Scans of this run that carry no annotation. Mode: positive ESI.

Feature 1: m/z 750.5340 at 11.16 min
701.481, 999
701.817, 799
702.147, 756
731.177, 439
687.141, 429
186.128, 415
748.527, 396
389.252, 384
686.811, 370
731.501, 349

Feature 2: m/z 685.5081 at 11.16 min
682.461, 999
682.206, 501
682.133, 424
682.801, 418
389.251, 358
447.294, 356
505.331, 347
467.312, 345
679.460, 329
409.271, 320

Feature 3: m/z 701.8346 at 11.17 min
438.287, 999
447.294, 968
431.281, 911
460.301, 870
373.242, 729
409.268, 718
467.316, 711
402.263, 675
505.337, 658
433.276, 645

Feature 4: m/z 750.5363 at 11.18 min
701.814, 999
687.139, 605
701.477, 572
702.150, 501
438.287, 400
504.335, 393
679.464, 388
81.036, 324
686.803, 305
453.300, 300

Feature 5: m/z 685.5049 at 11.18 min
682.464, 999
438.290, 889
409.270, 778
679.461, 768
505.337, 759
496.329, 712
467.308, 676
447.295, 654
621.420, 621
389.254, 599

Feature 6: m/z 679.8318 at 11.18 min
438.292, 999
409.270, 863
496.333, 844
467.313, 783
380.248, 782
447.295, 752
389.252, 570
525.354, 426
677.452, 422
438.791, 386

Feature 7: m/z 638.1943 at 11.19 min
635.429, 999
635.402, 794
453.296, 771
635.109, 677

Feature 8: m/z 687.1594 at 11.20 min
685.458, 999
467.312, 491
438.291, 397
496.333, 396
447.294, 389
679.463, 380
389.255, 376
409.270, 368
621.422, 347
505.337, 328

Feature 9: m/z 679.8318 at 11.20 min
438.289, 999
467.312, 785
409.270, 742
380.249, 708
496.334, 632
447.295, 621
389.253, 581
525.353, 577
438.793, 564
409.772, 431

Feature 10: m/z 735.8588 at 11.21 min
686.810, 999
687.148, 984
687.482, 761
716.488, 581
716.157, 556
716.831, 546
467.309, 383
409.274, 366
132.107, 360
175.138, 360

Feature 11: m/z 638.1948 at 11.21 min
635.436, 999
635.389, 611

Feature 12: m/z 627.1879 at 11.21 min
624.455, 999
624.952, 431
625.454, 330
624.919, 226
625.351, 214
226.956, 197

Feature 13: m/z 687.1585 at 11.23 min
685.454, 999
438.288, 393
447.293, 367
679.460, 326
409.268, 320
496.330, 287
467.309, 267
505.336, 266
563.378, 235
389.251, 229

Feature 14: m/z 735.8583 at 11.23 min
687.138, 999
687.471, 888
686.812, 642
438.287, 499
716.495, 484
447.296, 384
453.296, 379
117.095, 351
621.412, 347
733.164, 294

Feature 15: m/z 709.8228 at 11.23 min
687.140, 999
686.804, 867
687.474, 682
687.806, 355
707.472, 193
707.717, 185
707.969, 161
688.144, 145
708.223, 72
688.477, 41

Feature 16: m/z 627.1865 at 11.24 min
624.461, 999
625.461, 862
623.763, 782
625.336, 582
226.955, 565
90.981, 559
624.952, 542
625.413, 474

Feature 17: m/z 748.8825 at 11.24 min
745.839, 999
745.168, 881
745.506, 879
475.309, 755
686.803, 728
701.817, 641
504.324, 594
687.138, 576
746.170, 555
687.474, 541

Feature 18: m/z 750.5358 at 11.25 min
686.803, 999
533.347, 722
467.312, 712
687.141, 685
525.351, 648
735.503, 645
389.254, 625
446.287, 623
475.304, 589
563.372, 579

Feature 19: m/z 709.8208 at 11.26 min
687.137, 999
686.802, 968
687.471, 683
687.806, 316
688.139, 150
707.718, 132
707.972, 120
707.472, 97
706.483, 75
706.818, 70

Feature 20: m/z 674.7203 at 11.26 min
175.134, 999
447.294, 871
438.290, 837
117.095, 733
496.326, 676
671.195, 613
525.353, 570
389.252, 557
108.091, 550
409.272, 543

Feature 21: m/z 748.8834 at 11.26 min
745.838, 999
745.173, 704
745.504, 588
446.286, 513
409.271, 473
504.333, 465
686.811, 443
687.469, 398
621.419, 371
701.806, 360

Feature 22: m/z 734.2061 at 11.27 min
686.805, 999
687.468, 778
687.137, 772
731.167, 594
175.134, 349
453.294, 345
482.314, 330
730.825, 318
731.820, 300
467.311, 278

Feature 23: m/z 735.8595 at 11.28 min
687.142, 999
687.474, 921
686.808, 904
733.237, 774
438.289, 594
733.490, 565
732.989, 534
482.821, 513
467.315, 498
424.274, 486

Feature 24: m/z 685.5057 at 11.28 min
409.267, 999
467.312, 860
679.461, 846
438.287, 837
447.292, 828
496.332, 791
380.248, 717
621.413, 704
563.373, 649
525.349, 535

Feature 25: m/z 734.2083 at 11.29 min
687.135, 999
686.799, 947
687.474, 812
731.155, 578
467.307, 504
511.330, 455
709.473, 397
419.262, 358
679.452, 343
540.356, 339

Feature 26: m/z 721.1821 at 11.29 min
701.808, 999
701.477, 813
718.727, 603
702.148, 410
718.470, 326
132.105, 321
718.977, 267
702.482, 238
467.308, 188
467.797, 187

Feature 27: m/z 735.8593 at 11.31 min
687.140, 999
733.487, 911
733.237, 781
687.467, 753
686.796, 553
679.459, 522
438.290, 512
395.252, 497
409.269, 490
482.320, 476

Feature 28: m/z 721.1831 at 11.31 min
701.482, 999
701.810, 861
718.721, 729
718.980, 662
702.143, 611
718.470, 594
719.478, 373
132.106, 369
679.457, 359
703.230, 357

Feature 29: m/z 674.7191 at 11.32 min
117.095, 999
467.308, 913
438.288, 817
496.336, 817
380.250, 767
621.422, 744
108.089, 741
447.294, 736
409.266, 731
389.251, 617

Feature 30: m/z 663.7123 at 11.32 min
660.442, 999
660.697, 612
497.325, 544
660.179, 544
661.480, 523
526.338, 485
439.776, 481
115.080, 464
660.934, 438
397.257, 396

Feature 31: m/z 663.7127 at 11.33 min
660.195, 999
644.434, 789
649.433, 765
661.469, 741
374.232, 688
661.409, 604
519.323, 598
512.320, 568
468.810, 556
644.681, 544

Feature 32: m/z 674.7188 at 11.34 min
389.249, 999
447.295, 985
467.311, 918
175.134, 866
409.770, 844
108.090, 799
438.292, 718
671.192, 703
621.424, 696
496.332, 670

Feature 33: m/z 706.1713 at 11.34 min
687.139, 999
686.807, 805
687.474, 547
703.225, 451
703.479, 422
702.979, 248
687.812, 236
703.730, 231
703.977, 143
702.483, 132

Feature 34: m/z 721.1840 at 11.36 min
467.312, 999
460.304, 950
438.288, 936
380.251, 933
718.730, 894
409.273, 863
447.295, 790
431.284, 729
460.808, 718
496.332, 693

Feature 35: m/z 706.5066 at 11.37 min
686.807, 999
687.142, 903
703.478, 567
703.230, 479
687.474, 463
687.809, 367
702.978, 356
703.728, 282
703.979, 197
688.145, 147

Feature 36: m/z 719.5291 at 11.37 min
716.494, 999
447.292, 771
716.156, 678
489.326, 674
438.291, 629
460.301, 629
496.331, 625
547.364, 615
679.468, 596
431.281, 578

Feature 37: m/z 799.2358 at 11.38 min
735.507, 999
380.248, 785
735.838, 729
496.828, 669
720.828, 664
721.160, 650
496.329, 641
525.353, 627
736.164, 613
409.270, 553

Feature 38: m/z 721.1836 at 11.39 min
431.283, 999
518.343, 936
409.269, 888
117.094, 869
489.323, 851
433.277, 843
402.268, 790
679.462, 774
665.445, 768
467.315, 751

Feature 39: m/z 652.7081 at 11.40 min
649.430, 999
649.188, 752
417.269, 450
475.825, 416
519.844, 381
526.349, 371
650.424, 347
226.955, 340
197.118, 323
599.395, 323

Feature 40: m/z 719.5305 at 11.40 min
716.494, 999
467.315, 868
460.303, 827
431.278, 722
489.326, 661
525.354, 653
433.284, 641
447.295, 637
496.327, 637
679.463, 631

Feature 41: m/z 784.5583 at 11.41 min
706.155, 999
468.299, 969
735.846, 951
720.829, 945
467.310, 826
233.182, 815
410.268, 737
117.095, 719
706.821, 714
721.161, 714

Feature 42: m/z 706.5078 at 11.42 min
703.480, 999
687.143, 678
703.225, 670
686.806, 663
687.475, 469
679.460, 360
467.310, 359
702.975, 342
409.271, 341
447.295, 326

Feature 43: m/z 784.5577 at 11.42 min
721.162, 999
735.840, 768
720.828, 607
735.507, 526
769.518, 510
721.501, 491
706.832, 457
736.171, 454
439.288, 424
555.360, 416

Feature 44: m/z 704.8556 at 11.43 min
703.227, 999
702.975, 801
701.815, 641
701.481, 459
702.150, 360
467.312, 357
447.293, 317
686.805, 291
496.334, 281
505.334, 261

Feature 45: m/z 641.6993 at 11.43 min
638.425, 999
638.174, 534
511.337, 488
639.097, 435
419.268, 412
424.271, 398
176.069, 375
639.436, 352
638.692, 302
233.175, 295

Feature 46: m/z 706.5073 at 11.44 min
703.228, 999
703.476, 911
467.312, 770
496.333, 732
409.269, 708
702.974, 667
687.144, 614
447.293, 597
686.809, 588
438.292, 579

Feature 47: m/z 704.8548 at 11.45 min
703.225, 999
701.819, 558
702.976, 548
447.294, 531
701.479, 460
409.270, 406
702.153, 393
496.332, 372
505.338, 370
438.292, 345

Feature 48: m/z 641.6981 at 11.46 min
639.431, 999
409.268, 847
638.176, 840
216.926, 757
638.402, 674
525.353, 620
424.276, 575
638.672, 575

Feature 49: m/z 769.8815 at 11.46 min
721.165, 999
720.829, 929
721.493, 665
706.485, 608
446.285, 569
467.314, 522
475.311, 472
707.152, 451
706.817, 446
388.243, 394

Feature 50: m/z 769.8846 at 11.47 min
721.167, 999
706.485, 750
706.151, 623
721.506, 549
720.831, 525
475.315, 514
706.808, 448
721.832, 446
504.326, 398
453.799, 380

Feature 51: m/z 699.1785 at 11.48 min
467.310, 999
438.288, 956
409.269, 724
496.332, 701
380.249, 642
389.251, 613
447.295, 548
525.356, 519
467.815, 465
438.794, 418

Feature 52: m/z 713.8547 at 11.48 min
711.223, 999
711.475, 891
710.972, 658
711.725, 579
711.976, 309
711.817, 196
438.292, 152
467.309, 149
431.282, 147
409.269, 144

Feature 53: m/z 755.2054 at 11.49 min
706.490, 999
706.144, 882
735.842, 722
706.819, 703
735.507, 638
707.154, 522
736.175, 500
707.500, 475
752.179, 352
752.858, 340

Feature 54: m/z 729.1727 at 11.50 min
706.486, 999
706.151, 926
706.820, 659
707.154, 374
707.487, 140
711.223, 66
725.493, 51
707.827, 37
711.478, 37
710.972, 37

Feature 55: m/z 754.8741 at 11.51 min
706.485, 999
706.827, 697
706.150, 620
735.831, 272
751.258, 245
707.151, 230
735.501, 224
751.502, 195
739.996, 169
752.524, 159

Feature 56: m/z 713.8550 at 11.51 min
711.476, 999
711.223, 908
710.972, 612
711.726, 466
711.976, 311
711.815, 184
712.149, 184
700.216, 143
431.281, 143
438.288, 123

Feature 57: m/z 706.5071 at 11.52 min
438.289, 999
496.330, 838
679.456, 827
467.310, 826
409.271, 815
703.473, 777
380.247, 773
389.252, 722
447.294, 684
563.377, 663

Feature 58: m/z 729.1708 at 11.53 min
706.151, 999
706.485, 993
706.820, 707
707.153, 426
707.489, 126
707.824, 60
725.496, 43
725.833, 38
711.217, 36
726.490, 34

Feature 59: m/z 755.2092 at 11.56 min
706.489, 999
706.819, 828
706.153, 632
707.154, 494
511.338, 287
467.310, 243
707.485, 203
651.430, 180
438.289, 178
380.246, 162

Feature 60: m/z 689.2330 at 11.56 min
687.140, 999
686.802, 909
687.474, 756
505.332, 148
685.701, 115
686.466, 104
685.955, 93
686.203, 90
670.209, 85
157.127, 83

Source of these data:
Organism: Mus musculus
Mass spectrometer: impact
Study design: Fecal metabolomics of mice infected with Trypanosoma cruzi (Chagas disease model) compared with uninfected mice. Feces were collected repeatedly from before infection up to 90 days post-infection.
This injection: infection phase: post; treatment: Trypanosoma cruzi infection (CL+Luc); method: LC-MS C18 positive ESI, maXis Impact; material: feces; health: Chagas disease (infected); time: day 49 post-infection; latitude and longitude as deposited: 32.84 N, 117.26 W; extract: 50% methanol
